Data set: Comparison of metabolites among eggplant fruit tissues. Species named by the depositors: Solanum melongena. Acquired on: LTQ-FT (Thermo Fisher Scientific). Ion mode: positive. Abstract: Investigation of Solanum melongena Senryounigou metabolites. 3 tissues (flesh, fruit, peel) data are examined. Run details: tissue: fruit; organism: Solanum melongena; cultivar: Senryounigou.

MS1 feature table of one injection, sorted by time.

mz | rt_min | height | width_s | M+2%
722.447 | 22.15 | 1.1e4 | 9 | -
442.238 | 22.15 | 9.8e3 | 9 | -
442.245 | 22.15 | 8.2e3 | 9 | -
576.390 | 22.15 | 5.5e3 | 9 | -
948.460 | 22.32 | 4.3e4 | 10 | 12
1047.466 | 22.49 | 9.6e3 | 11 | 22
1047.577 | 22.49 | 7.4e3 | 9 | -
1047.613 | 22.49 | 5.1e3 | 9 | -
1047.430 | 22.49 | 4.3e3 | 11 | -
1047.537 | 22.52 | 7.3e4 | 11 | 25
1082.575 | 22.52 | 1.4e4 | 9 | -
380.032 | 22.52 | 9.1e3 | 38 | -
885.484 | 22.52 | 4.5e3 | 11 | -
378.035 | 22.55 | 1.4e4 | 1159 | -
434.223 | 22.55 | 7.9e3 | 10 | -
868.504 | 22.59 | 5.1e5 | 8 | 19
868.528 | 22.59 | 9.9e4 | 8 | 9
868.550 | 22.59 | 6.5e4 | 8 | 14
609.281 | 22.59 | 3.5e4 | 830 | -
810.416 | 22.59 | 2.5e4 | 171 | -
434.241 | 22.59 | 2.2e4 | 8 | -
235.180 | 22.59 | 1.6e4 | 18 | -
434.247 | 22.59 | 1.2e4 | 8 | -
576.389 | 22.59 | 1.0e4 | 8 | -
722.447 | 22.59 | 9.1e3 | 8 | -
434.217 | 22.59 | 6.8e3 | 6 | -
434.230 | 22.59 | 4.7e3 | 8 | -
434.262 | 22.59 | 3.8e3 | 8 | -
869.619 | 22.59 | 3.8e3 | 8 | -
1031.513 | 22.73 | 4.8e4 | 13 | 25
739.428 | 22.73 | 4.7e3 | 10 | -
1031.544 | 22.76 | 4.6e5 | 10 | 19
1031.581 | 22.76 | 6.9e4 | 10 | 14
1066.580 | 22.76 | 4.1e4 | 10 | 16
515.755 | 22.76 | 2.2e4 | 10 | -
515.764 | 22.76 | 2.0e4 | 10 | -
515.774 | 22.76 | 1.1e4 | 8 | -
1032.048 | 22.76 | 9.8e3 | 6 | -
1067.082 | 22.76 | 7.0e3 | 10 | -
1066.505 | 22.76 | 6.0e3 | 10 | -
885.485 | 22.76 | 5.8e3 | 10 | -
515.792 | 22.76 | 5.3e3 | 10 | -
515.738 | 22.76 | 3.8e3 | 8 | -
515.729 | 22.76 | 3.8e3 | 10 | -
378.038 | 22.76 | 3.4e3 | 18 | -
1048.572 | 22.76 | 3.4e3 | 8 | -
379.039 | 22.76 | 3.4e3 | 199 | -
343.837 | 22.76 | 3.4e3 | 8 | -
266.232 | 22.76 | 3.3e3 | 18 | -
1032.336 | 22.76 | 3.3e3 | 10 | -
1032.693 | 22.79 | 4.1e3 | 10 | -
380.032 | 23.03 | 9.7e3 | 71 | -
235.181 | 23.16 | 1.4e4 | 9 | -
954.505 | 23.19 | 1.2e5 | 8 | 17
954.447 | 23.19 | 2.1e4 | 8 | -
954.527 | 23.19 | 1.8e4 | 11 | -
954.386 | 23.19 | 1.6e4 | 8 | -
954.417 | 23.19 | 1.5e4 | 8 | -
955.551 | 23.19 | 5.2e3 | 8 | -
885.485 | 23.26 | 4.1e3 | 17 | -
1118.516 | 23.35 | 2.2e4 | 15 | -
1117.543 | 23.39 | 1.9e5 | 12 | 19
1118.044 | 23.39 | 2.2e4 | 7 | -
558.763 | 23.39 | 1.2e4 | 12 | -
558.753 | 23.39 | 1.1e4 | 12 | -
1152.494 | 23.39 | 3.4e3 | 15 | -
1152.581 | 23.43 | 2.4e4 | 12 | 21
1117.591 | 23.43 | 2.4e4 | 15 | 22
376.038 | 23.43 | 1.8e4 | 1240 | -
1117.669 | 23.43 | 7.1e3 | 12 | -
1118.687 | 23.43 | 6.8e3 | 23 | -
1117.510 | 23.47 | 3.4e4 | 15 | -
1117.466 | 23.47 | 7.1e3 | 15 | -
235.180 | 23.60 | 1.5e4 | 79 | -
540.612 | 23.64 | 3.5e3 | 25 | -
235.182 | 23.73 | 1.2e4 | 10 | -
1045.559 | 23.81 | 5.2e3 | 10 | -
235.181 | 23.93 | 1.4e4 | 10 | -
380.032 | 24.52 | 8.6e3 | 36 | -
1013.368 | 24.57 | 4.0e3 | 18 | -
224.185 | 24.81 | 4.0e3 | 10 | -
224.186 | 24.90 | 7.6e3 | 13 | -
235.180 | 25.06 | 1.3e4 | 46 | -
235.181 | 25.15 | 1.3e4 | 10 | -
540.612 | 25.31 | 3.3e3 | 54 | -
1015.382 | 25.36 | 9.3e3 | 24 | -
1032.410 | 25.40 | 3.9e3 | 42 | -
235.180 | 25.49 | 1.3e4 | 24 | -
376.029 | 25.66 | 3.6e3 | 1058 | -
235.180 | 25.79 | 1.5e4 | 18 | -
575.370 | 25.84 | 7.8e3 | 16 | -
379.039 | 25.88 | 3.6e3 | 42 | -
575.370 | 26.14 | 5.2e3 | 13 | -
380.032 | 26.18 | 9.6e3 | 112 | -
391.285 | 26.18 | 3.5e3 | 95 | -
235.180 | 26.22 | 1.5e4 | 21 | -
469.354 | 26.27 | 3.5e3 | 223 | -
576.374 | 26.39 | 3.4e3 | 10 | -
235.181 | 26.44 | 1.3e4 | 10 | -
811.419 | 26.44 | 7.9e3 | 749 | -
1017.398 | 26.48 | 4.4e3 | 17 | -
600.294 | 26.64 | 2.0e4 | 12 | -
600.302 | 26.64 | 6.5e3 | 7 | -
600.271 | 26.64 | 3.7e3 | 12 | -
680.328 | 26.76 | 4.5e3 | 18 | -
379.039 | 26.83 | 3.5e3 | 65 | -
794.459 | 26.91 | 3.6e3 | 18 | -
522.356 | 26.91 | 3.3e3 | 82 | -
609.255 | 27.06 | 4.0e3 | 757 | -
235.181 | 27.10 | 1.4e4 | 9 | -
380.032 | 27.13 | 9.6e3 | 64 | -
680.328 | 27.29 | 3.7e3 | 14 | -
561.354 | 27.32 | 3.8e3 | 16 | -
497.343 | 27.40 | 2.1e4 | 92 | -
602.310 | 27.44 | 8.5e3 | 9 | -
625.276 | 27.44 | 5.3e3 | 728 | -
496.307 | 27.48 | 4.3e3 | 82 | -
378.039 | 27.63 | 4.7e3 | 9 | -
496.339 | 27.66 | 2.9e4 | 87 | -
496.315 | 27.66 | 4.1e3 | 80 | -
496.323 | 27.70 | 6.4e3 | 94 | -
602.310 | 27.74 | 2.3e4 | 9 | -
602.286 | 27.74 | 4.0e3 | 9 | -
665.317 | 27.78 | 1.2e4 | 23 | -
682.344 | 27.81 | 5.7e3 | 23 | -
796.475 | 27.81 | 5.6e3 | 32 | -
647.307 | 27.81 | 5.5e3 | 20 | -
379.039 | 27.89 | 3.6e3 | 216 | -
561.353 | 28.08 | 5.5e3 | 10 | -
380.032 | 28.17 | 9.9e3 | 42 | -
235.182 | 28.21 | 1.2e4 | 10 | -
496.350 | 28.28 | 4.6e3 | 96 | -
380.032 | 28.32 | 1.0e4 | 105 | -
482.324 | 28.32 | 6.1e3 | 131 | -
235.180 | 28.36 | 1.4e4 | 61 | -
235.180 | 28.68 | 1.4e4 | 25 | -
796.475 | 28.68 | 3.9e3 | 15 | -
524.372 | 28.80 | 2.6e4 | 154 | -
524.391 | 28.80 | 3.5e3 | 144 | -
524.382 | 28.84 | 4.7e3 | 79 | -
568.325 | 28.84 | 3.8e3 | 27 | -
235.180 | 29.09 | 1.5e4 | 30 | -
508.267 | 29.09 | 3.4e3 | 7 | -
469.354 | 29.43 | 3.9e3 | 290 | -
235.181 | 29.47 | 1.3e4 | 10 | -
550.314 | 29.99 | 5.1e3 | 13 | -
540.947 | 29.99 | 3.8e3 | 42 | -
235.180 | 30.08 | 1.5e4 | 55 | -
665.318 | 30.08 | 4.8e3 | 21 | -
679.333 | 30.12 | 2.2e4 | 19 | 13
696.359 | 30.12 | 1.5e4 | 19 | -
679.301 | 30.12 | 4.2e3 | 19 | -
235.181 | 30.17 | 1.3e4 | 11 | -
235.181 | 30.91 | 1.5e4 | 10 | -
380.032 | 30.91 | 9.7e3 | 119 | 13
609.295 | 30.91 | 3.7e3 | 776 | -
235.180 | 31.04 | 1.6e4 | 32 | -
1132.741 | 31.13 | 3.7e3 | 268 | -
235.181 | 31.18 | 1.3e4 | 11 | -
663.301 | 31.39 | 4.7e3 | 30 | -
680.328 | 31.39 | 4.5e3 | 31 | -
235.180 | 31.52 | 1.4e4 | 30 | -
552.330 | 31.52 | 1.0e4 | 12 | -
235.181 | 31.59 | 1.3e4 | 9 | -
134.539 | 31.63 | 7.4e3 | 11 | -
269.088 | 31.63 | 6.5e3 | 15 | -
269.069 | 31.63 | 4.6e3 | 13 | -
269.091 | 31.63 | 3.6e3 | 13 | -
269.080 | 31.67 | 1.2e5 | 13 | 1
537.155 | 31.67 | 7.3e4 | 13 | 4
270.084 | 31.67 | 3.2e4 | 13 | -
269.076 | 31.67 | 2.4e4 | 13 | 6
877.356 | 31.67 | 1.9e4 | 17 | 12
269.084 | 31.67 | 1.8e4 | 15 | 8
269.071 | 31.67 | 1.6e4 | 13 | -
537.135 | 31.67 | 1.2e4 | 11 | -
646.110 | 31.67 | 1.2e4 | 15 | 35
537.166 | 31.67 | 9.2e3 | 13 | -
134.539 | 31.67 | 7.8e3 | 13 | -
270.079 | 31.67 | 5.4e3 | 11 | -
644.112 | 31.67 | 4.9e3 | 17 | -
268.573 | 31.67 | 4.2e3 | 9 | -
584.359 | 31.70 | 3.6e4 | 8 | -
134.539 | 31.70 | 6.7e3 | 11 | -
316.287 | 31.70 | 6.3e3 | 13 | -
316.284 | 31.74 | 9.4e3 | 8 | -
485.288 | 31.93 | 4.2e3 | 22 | -
552.330 | 31.97 | 5.7e3 | 13 | -
235.181 | 32.06 | 1.4e4 | 10 | -
680.328 | 32.14 | 5.1e3 | 42 | -
235.180 | 32.19 | 1.5e4 | 36 | -
380.032 | 32.19 | 9.6e3 | 26 | -
663.301 | 32.19 | 4.9e3 | 39 | -
235.180 | 32.40 | 1.6e4 | 45 | -
540.612 | 32.63 | 3.7e3 | 24 | -
235.181 | 32.80 | 1.4e4 | 11 | -
682.344 | 32.80 | 5.5e3 | 34 | -
665.317 | 32.85 | 1.6e4 | 29 | 8
379.039 | 32.93 | 3.6e3 | 107 | -
318.300 | 33.02 | 5.9e3 | 10 | -
625.276 | 33.06 | 5.2e3 | 375 | -
1139.654 | 33.11 | 2.0e4 | 91 | -
235.180 | 33.15 | 1.5e4 | 29 | -
540.613 | 33.28 | 3.5e3 | 45 | -
235.180 | 33.54 | 1.6e4 | 34 | -
694.419 | 33.72 | 3.9e3 | 10 | -
694.401 | 33.76 | 3.7e4 | 13 | 11
677.374 | 33.76 | 3.1e4 | 13 | 13
659.364 | 33.76 | 1.4e4 | 13 | -
497.311 | 33.76 | 8.0e3 | 13 | -
266.233 | 33.76 | 7.8e3 | 18 | -
515.322 | 33.76 | 5.5e3 | 10 | -
677.344 | 33.76 | 5.4e3 | 10 | -
694.369 | 33.76 | 5.4e3 | 13 | -
249.206 | 33.80 | 5.9e3 | 21 | -
404.207 | 33.80 | 4.8e3 | 13 | -
762.212 | 33.80 | 4.0e3 | 13 | 87
266.232 | 33.84 | 9.3e3 | 13 | -
682.344 | 33.84 | 5.8e3 | 34 | -
249.206 | 33.89 | 6.3e3 | 21 | -
665.317 | 33.93 | 1.7e4 | 34 | 9
235.181 | 33.93 | 1.2e4 | 10 | -
235.181 | 34.36 | 1.5e4 | 10 | -
694.401 | 34.44 | 1.1e4 | 13 | -
677.374 | 34.44 | 5.8e3 | 13 | -
714.571 | 34.57 | 4.2e3 | 268 | -
380.032 | 34.61 | 1.0e4 | 185 | -
714.587 | 34.61 | 3.4e3 | 272 | -
714.484 | 34.74 | 3.9e3 | 294 | -
714.518 | 34.83 | 6.2e3 | 276 | -
235.181 | 34.87 | 1.4e4 | 10 | -
540.612 | 34.96 | 3.7e3 | 35 | -
476.244 | 34.99 | 3.8e3 | 11 | -
238.135 | 35.03 | 4.8e3 | 14 | -
476.277 | 35.07 | 1.2e5 | 14 | 2
476.262 | 35.07 | 1.7e4 | 14 | -
951.546 | 35.07 | 7.1e3 | 9 | -
238.136 | 35.07 | 5.8e3 | 14 | -
960.558 | 35.07 | 4.8e3 | 12 | -
477.289 | 35.07 | 3.8e3 | 12 | -
520.267 | 35.11 | 8.0e3 | 17 | -
595.288 | 35.23 | 1.2e4 | 15 | -
612.315 | 35.23 | 4.7e3 | 13 | -
577.278 | 35.23 | 3.5e3 | 11 | -
235.180 | 35.32 | 1.6e4 | 55 | -
1101.699 | 35.32 | 1.2e4 | 1201 | -
485.287 | 35.36 | 9.9e3 | 35 | -
714.552 | 35.45 | 3.9e4 | 288 | -
476.277 | 35.75 | 2.5e4 | 12 | -
696.417 | 35.91 | 2.3e4 | 13 | -
679.391 | 35.91 | 2.2e4 | 13 | -
235.181 | 35.96 | 1.5e4 | 11 | -
661.380 | 35.96 | 7.3e3 | 13 | -
716.559 | 36.00 | 6.1e3 | 239 | -
235.180 | 36.09 | 1.7e4 | 57 | -
469.354 | 36.09 | 4.6e3 | 299 | -
540.947 | 36.22 | 4.2e3 | 102 | -
235.180 | 36.61 | 1.6e4 | 39 | -
679.333 | 36.65 | 3.5e3 | 57 | -
726.508 | 36.83 | 4.8e3 | 126 | -
724.492 | 36.83 | 4.2e3 | 125 | -
379.038 | 36.83 | 3.5e3 | 124 | -
1140.656 | 37.24 | 9.6e3 | 167 | -
259.153 | 37.24 | 3.4e3 | 12 | -
518.324 | 37.28 | 3.0e5 | 15 | 4
1035.640 | 37.28 | 2.0e4 | 12 | 15
259.160 | 37.28 | 1.4e4 | 17 | -
259.158 | 37.28 | 1.2e4 | 15 | -
519.309 | 37.28 | 8.7e3 | 15 | -
259.163 | 37.28 | 8.2e3 | 12 | -
1224.782 | 37.28 | 5.1e3 | 19 | -
332.279 | 37.28 | 3.6e3 | 15 | -
519.357 | 37.28 | 3.5e3 | 15 | -
518.352 | 37.31 | 5.5e3 | 24 | -
518.292 | 37.31 | 3.7e3 | 19 | -
235.181 | 37.34 | 1.3e4 | 8 | -
379.038 | 37.45 | 3.4e3 | 50 | -
378.035 | 37.56 | 1.4e4 | 42 | -
332.280 | 37.56 | 4.8e3 | 14 | -
1120.729 | 37.56 | 4.7e3 | 375 | -
478.256 | 37.59 | 7.8e3 | 14 | -
239.644 | 37.59 | 3.7e3 | 14 | -
478.292 | 37.62 | 4.1e5 | 14 | 2
478.278 | 37.62 | 5.2e4 | 14 | -
955.578 | 37.62 | 4.8e4 | 12 | 18
239.143 | 37.62 | 2.0e4 | 12 | -
479.305 | 37.62 | 1.5e4 | 16 | -
239.145 | 37.62 | 1.3e4 | 12 | -
239.147 | 37.62 | 1.2e4 | 12 | -
479.281 | 37.62 | 1.1e4 | 14 | -
1102.702 | 37.62 | 9.7e3 | 872 | -
610.284 | 37.62 | 8.2e3 | 380 | -
955.520 | 37.62 | 6.5e3 | 12 | -
239.137 | 37.62 | 5.3e3 | 12 | -
1432.865 | 37.62 | 5.1e3 | 12 | -
239.149 | 37.62 | 4.5e3 | 12 | -
239.153 | 37.62 | 3.8e3 | 12 | -
239.136 | 37.62 | 3.6e3 | 12 | -
1049.057 | 37.62 | 3.4e3 | 8 | -
1118.723 | 37.65 | 2.7e4 | 372 | -
235.180 | 37.65 | 1.7e4 | 66 | -
380.032 | 37.65 | 9.8e3 | 144 | -
1184.750 | 37.65 | 8.7e3 | 16 | -
1191.837 | 37.65 | 3.7e3 | 14 | -
522.283 | 37.88 | 2.0e4 | 15 | -
235.180 | 37.93 | 1.6e4 | 11 | -
540.947 | 37.93 | 3.5e3 | 15 | -
518.324 | 38.14 | 6.2e4 | 15 | 3
497.294 | 38.18 | 4.6e3 | 12 | -
497.328 | 38.18 | 3.8e3 | 12 | -
497.311 | 38.22 | 4.1e4 | 12 | -
532.348 | 38.22 | 1.9e4 | 12 | -
515.322 | 38.22 | 1.8e4 | 12 | -
353.269 | 38.22 | 4.4e3 | 14 | -
532.329 | 38.22 | 3.6e3 | 12 | -
992.608 | 38.29 | 3.6e3 | 14 | -
235.180 | 38.33 | 1.2e4 | 21 | -
597.303 | 38.37 | 1.7e4 | 19 | -
478.283 | 38.37 | 1.1e4 | 16 | -
1074.592 | 38.37 | 8.3e3 | 11 | 18
614.330 | 38.37 | 7.4e3 | 21 | -
239.145 | 38.37 | 3.9e3 | 14 | -
478.292 | 38.41 | 1.1e5 | 14 | 3
478.277 | 38.41 | 1.5e4 | 16 | -
239.143 | 38.41 | 5.4e3 | 14 | -
955.579 | 38.41 | 4.8e3 | 11 | -
479.281 | 38.41 | 4.0e3 | 11 | -
1184.753 | 38.41 | 4.0e3 | 16 | -
579.294 | 38.41 | 3.8e3 | 14 | -
479.313 | 38.41 | 3.6e3 | 14 | -
380.032 | 38.45 | 7.8e3 | 26 | -
235.180 | 38.52 | 1.7e4 | 39 | -
655.391 | 38.52 | 6.2e3 | 13 | -
672.417 | 38.52 | 4.4e3 | 13 | -
380.032 | 38.75 | 8.2e3 | 19 | -
515.322 | 38.84 | 9.4e3 | 13 | -
532.348 | 38.84 | 4.2e3 | 16 | -
449.266 | 38.97 | 6.6e3 | 29 | -
810.415 | 39.06 | 1.3e4 | 316 | -
293.211 | 39.06 | 7.2e3 | 13 | -
235.180 | 39.19 | 1.6e4 | 35 | -
811.419 | 39.28 | 5.3e3 | 156 | -
379.038 | 39.46 | 3.3e3 | 153 | -
714.506 | 39.51 | 6.1e3 | 301 | -
609.294 | 39.51 | 3.4e3 | 423 | -
599.409 | 39.65 | 4.7e3 | 14 | -
609.281 | 39.69 | 2.8e4 | 681 | -
738.507 | 39.69 | 2.1e4 | 185 | -
724.492 | 39.69 | 5.5e3 | 145 | -
727.510 | 39.69 | 3.7e3 | 122 | -
235.180 | 39.83 | 1.7e4 | 52 | -
540.947 | 39.83 | 3.7e3 | 157 | -
454.293 | 39.83 | 3.3e3 | 16 | -
726.508 | 39.97 | 6.0e3 | 155 | -
810.917 | 40.01 | 1.0e4 | 323 | -
380.032 | 40.19 | 9.7e3 | 98 | -
540.612 | 40.42 | 3.5e3 | 92 | -
235.180 | 40.46 | 1.6e4 | 26 | -
507.272 | 40.51 | 3.8e3 | 21 | -
534.364 | 40.80 | 6.7e3 | 10 | -
517.337 | 40.80 | 4.4e3 | 10 | -
499.327 | 40.83 | 4.8e3 | 14 | -
454.285 | 40.90 | 6.9e3 | 19 | -
454.265 | 40.90 | 5.4e3 | 17 | -
454.293 | 40.93 | 1.2e5 | 19 | -
907.578 | 40.93 | 1.9e4 | 11 | -
260.175 | 40.93 | 6.1e3 | 19 | -
227.145 | 40.93 | 5.2e3 | 15 | -
227.143 | 40.93 | 4.6e3 | 14 | -
973.535 | 40.93 | 3.9e3 | 9 | -
520.339 | 40.96 | 5.8e5 | 21 | 2
1039.671 | 40.96 | 6.5e4 | 13 | 18
973.626 | 40.96 | 3.8e4 | 13 | 18
260.166 | 40.96 | 2.4e4 | 21 | -
260.171 | 40.96 | 1.7e4 | 17 | -
260.168 | 40.96 | 1.7e4 | 21 | -
454.300 | 40.96 | 1.3e4 | 15 | -
1039.603 | 40.96 | 8.7e3 | 13 | -
260.667 | 40.96 | 7.0e3 | 17 | -
260.157 | 40.96 | 6.0e3 | 17 | -
227.146 | 40.96 | 4.4e3 | 15 | -
521.306 | 40.96 | 4.2e3 | 21 | -
173.443 | 40.96 | 3.5e3 | 21 | -
520.349 | 40.99 | 6.8e4 | 13 | 20
520.356 | 40.99 | 6.5e4 | 17 | 4
520.328 | 40.99 | 5.8e4 | 17 | -
520.314 | 40.99 | 3.9e4 | 21 | 3
520.363 | 40.99 | 2.2e4 | 11 | 12
520.372 | 40.99 | 1.4e4 | 17 | 12
520.379 | 40.99 | 9.8e3 | 15 | -
1128.614 | 40.99 | 7.0e3 | 15 | 32
260.159 | 40.99 | 6.9e3 | 19 | -
260.173 | 40.99 | 6.3e3 | 19 | -
1039.738 | 40.99 | 5.7e3 | 11 | -
173.444 | 40.99 | 3.9e3 | 13 | -
260.177 | 40.99 | 3.6e3 | 19 | -
1226.797 | 41.02 | 9.9e3 | 28 | -
380.032 | 41.02 | 8.4e3 | 45 | -
260.164 | 41.02 | 4.6e3 | 11 | -
260.162 | 41.02 | 4.5e3 | 19 | -
